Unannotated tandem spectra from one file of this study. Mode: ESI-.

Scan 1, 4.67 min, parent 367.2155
367.216,999; 94.981,105

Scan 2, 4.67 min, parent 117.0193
99.926,999

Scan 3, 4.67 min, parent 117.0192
99.926,999

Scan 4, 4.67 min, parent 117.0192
116.929,999

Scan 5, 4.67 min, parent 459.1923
459.192,51; 457.187,999; 419.172,10; 417.155,17; 373.166,36; 356.158,32; 355.155,134; 343.224,12; 278.140,31; 258.171,11; 257.139,37; 229.964,12; 227.966,12; 116.928,15

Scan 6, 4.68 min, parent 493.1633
493.163,999; 457.187,435

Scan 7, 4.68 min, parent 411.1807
411.181,999; 352.168,49

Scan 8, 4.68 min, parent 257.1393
257.139,999

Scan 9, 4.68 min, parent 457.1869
457.190,310; 413.198,999

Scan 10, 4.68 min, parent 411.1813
411.182,999

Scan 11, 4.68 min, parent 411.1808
411.181,999; 113.024,103

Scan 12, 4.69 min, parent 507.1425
507.142,999

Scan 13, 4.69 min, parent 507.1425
507.134,999

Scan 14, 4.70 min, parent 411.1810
411.182,999; 352.168,52

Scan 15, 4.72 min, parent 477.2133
477.213,322; 431.208,999

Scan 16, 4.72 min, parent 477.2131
477.214,328; 431.208,999

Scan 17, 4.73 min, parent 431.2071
431.207,999

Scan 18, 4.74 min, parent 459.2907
459.291,251; 458.287,999

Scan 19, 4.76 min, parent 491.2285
491.230,999; 87.009,240

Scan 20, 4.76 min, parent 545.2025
545.204,90; 89.024,999

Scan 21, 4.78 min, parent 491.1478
491.150,999; 210.210,278

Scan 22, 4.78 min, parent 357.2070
357.207,999

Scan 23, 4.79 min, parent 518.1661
518.171,28; 61.988,999

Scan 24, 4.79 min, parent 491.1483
491.148,999; 87.009,479

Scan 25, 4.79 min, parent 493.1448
493.149,999; 457.187,145

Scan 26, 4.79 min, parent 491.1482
491.148,999; 87.009,64

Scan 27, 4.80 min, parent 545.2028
518.166,13; 503.182,61; 502.180,294; 501.177,999; 493.144,24; 492.151,20; 491.148,80; 456.175,34; 455.171,123; 443.135,34

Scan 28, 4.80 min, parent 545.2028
545.196,75; 89.024,999

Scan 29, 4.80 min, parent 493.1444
493.148,999; 457.188,89

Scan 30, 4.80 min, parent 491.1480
491.148,999; 455.170,14

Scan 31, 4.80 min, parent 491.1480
491.148,999; 87.009,77

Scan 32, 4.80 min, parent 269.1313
269.132,547; 62.964,999

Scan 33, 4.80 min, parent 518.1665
518.166,26; 503.182,57; 502.180,273; 501.177,999; 494.148,15; 493.145,54; 492.152,48; 491.148,175; 456.175,30; 455.171,113; 443.135,28

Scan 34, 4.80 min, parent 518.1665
518.166,29; 209.098,11; 61.988,999

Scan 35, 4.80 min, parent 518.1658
518.168,29; 61.988,999

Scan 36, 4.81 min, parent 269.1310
269.131,512; 62.964,999

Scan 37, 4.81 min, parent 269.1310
269.131,567; 62.964,999

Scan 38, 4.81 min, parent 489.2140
461.219,410; 443.208,999; 371.187,475

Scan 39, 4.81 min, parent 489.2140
489.217,617; 461.219,419; 443.208,999; 415.213,157

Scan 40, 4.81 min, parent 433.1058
433.105,999; 397.130,521

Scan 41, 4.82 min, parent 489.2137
489.216,819; 461.218,445; 443.208,999; 415.213,174

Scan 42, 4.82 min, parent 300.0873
300.088,999; 258.077,913

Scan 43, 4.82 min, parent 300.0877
300.088,999; 296.093,73

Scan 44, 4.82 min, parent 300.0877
300.088,999; 258.078,837

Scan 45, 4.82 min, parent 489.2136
489.218,771; 461.219,462; 443.208,999; 415.213,168

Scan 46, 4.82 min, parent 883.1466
883.147,999

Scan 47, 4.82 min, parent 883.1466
426.968,999; 80.965,685; 79.957,474

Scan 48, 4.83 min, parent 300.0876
300.088,999; 258.077,942

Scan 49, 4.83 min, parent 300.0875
300.088,999; 258.077,908

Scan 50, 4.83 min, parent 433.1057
433.106,999

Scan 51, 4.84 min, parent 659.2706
103.004,999; 59.014,486

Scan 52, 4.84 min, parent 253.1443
253.145,95; 209.155,999

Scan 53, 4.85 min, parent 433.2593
433.259,999

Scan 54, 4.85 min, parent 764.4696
764.469,999

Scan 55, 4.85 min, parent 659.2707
103.004,871; 59.014,999

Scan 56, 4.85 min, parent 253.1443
253.144,999

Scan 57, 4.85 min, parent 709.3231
253.144,756; 209.155,999

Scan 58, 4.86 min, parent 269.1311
269.132,999; 62.964,526

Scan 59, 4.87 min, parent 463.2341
463.234,999; 347.223,13

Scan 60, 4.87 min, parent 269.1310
269.131,999; 62.964,563
